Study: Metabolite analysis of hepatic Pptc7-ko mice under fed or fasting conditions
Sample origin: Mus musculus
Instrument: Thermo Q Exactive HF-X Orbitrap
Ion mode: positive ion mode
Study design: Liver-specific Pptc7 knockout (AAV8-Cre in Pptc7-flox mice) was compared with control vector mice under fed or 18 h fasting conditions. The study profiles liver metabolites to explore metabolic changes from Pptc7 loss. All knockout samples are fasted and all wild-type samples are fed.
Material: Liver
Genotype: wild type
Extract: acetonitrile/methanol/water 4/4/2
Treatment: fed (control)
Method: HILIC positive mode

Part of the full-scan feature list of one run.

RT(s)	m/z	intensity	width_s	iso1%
1257	310.235	4.1e5	245	-
1263	298.187	3.6e5	31	13
1263	212.020	2.8e5	469	-
1263	413.266	2.7e5	16	28
1269	96.045	3.9e5	462	-
1269	173.078	3.8e5	463	-
1269	69.045	3.4e5	502	-
1269	128.954	3.3e5	27	-
1270	316.321	4.3e5	11	24
1271	288.290	1.2e6	14	18
1271	106.087	3.8e5	66	-
1272	274.274	1.1e6	18	17
1272	302.305	4.2e5	12	22
1273	90.092	3.5e5	7	-
1274	332.331	1.6e6	13	24
1274	244.263	4.5e5	15	18
1274	258.279	3.4e5	15	19
1274	313.285	2.9e5	13	21
1275	230.248	7.7e5	16	-
1275	256.300	5.4e5	11	21
1277	680.480	3.2e6	15	46
1277	721.507	1.6e6	15	48
1277	701.409	1.1e6	15	46
1277	726.462	9.4e5	14	51
1277	750.522	5.9e5	15	52
1277	116.107	3.0e5	28	-
1277	694.495	2.5e5	15	46
1279	120.081	3.8e5	21	-
1280	138.128	3.1e5	16	-
1282	116.107	3.1e5	100	-
1284	512.504	3.7e5	18	38
1290	120.081	3.6e5	65	-
1292	540.535	3.3e5	23	38
1299	130.159	5.8e5	49	-
1316	120.966	6.4e5	11	-
1316	118.087	5.6e5	11	7
1318	332.331	1.6e6	18	28
1318	140.068	4.8e5	17	-
1319	366.975	3.1e5	19	-
1320	681.484	1.5e6	67	27
1320	284.972	1.1e6	20	-
1320	118.086	6.4e5	4	-
1321	665.460	3.3e6	67	-
1321	268.998	2.4e6	20	-
1321	708.511	1.5e6	14	51
1321	393.286	1.1e6	17	22
1321	460.269	8.7e5	17	28
1321	758.569	7.5e5	10	46
1321	123.941	6.2e5	14	-
1321	351.001	5.5e5	17	9
1321	256.300	5.4e5	19	19
1321	806.569	3.6e5	10	51
1321	782.568	3.3e5	11	63
1321	767.438	3.0e5	24	61
1321	473.265	2.9e5	18	-
1321	780.552	2.7e5	10	50
1321	433.004	2.5e5	18	-
1321	376.259	1.7e6	17	23
1321	79.990	5.0e5	14	-
1321	271.973	3.3e5	24	-
1321	454.171	3.0e5	40	-
1322	104.107	2.3e6	68	7
1323	136.048	8.3e5	70	-
1323	202.969	1.1e6	21	-
1324	453.167	1.1e6	42	-
1325	300.946	2.6e5	20	-
1327	218.943	3.8e5	18	-
1329	120.966	8.6e5	19	-
1329	607.391	4.2e5	66	-
1329	102.034	2.7e5	10	-
1330	701.409	2.6e6	41	51
1330	437.193	1.5e6	68	28
1330	414.215	4.2e5	64	-
1330	512.504	3.1e5	65	39
1330	433.241	2.5e5	64	-
1330	146.019	2.8e6	73	-
1330	726.462	8.5e5	66	48
1330	189.970	4.8e5	41	-
1330	287.947	2.8e5	21	-
1334	212.095	3.6e5	56	-
1334	216.067	3.6e5	26	-
1334	128.107	2.8e5	46	-
1335	415.211	2.5e6	64	28
1335	398.241	1.6e6	33	24
1335	432.238	1.0e6	62	-
1335	119.086	3.5e5	57	-
1335	143.082	3.5e5	76	-
1336	104.071	2.8e5	63	-
1339	166.097	4.6e5	9	-
1339	132.102	2.5e5	56	-
1339	79.990	1.7e6	54	-
1339	118.087	8.7e5	59	-
1339	115.070	3.5e5	52	-
1343	126.022	7.1e5	41	-
1343	90.056	4.2e5	60	-
1346	138.128	2.2e6	59	10
1346	194.085	3.7e5	72	-
1348	288.253	2.6e6	57	-
1348	666.463	5.9e5	66	-
1348	777.515	4.7e5	41	-
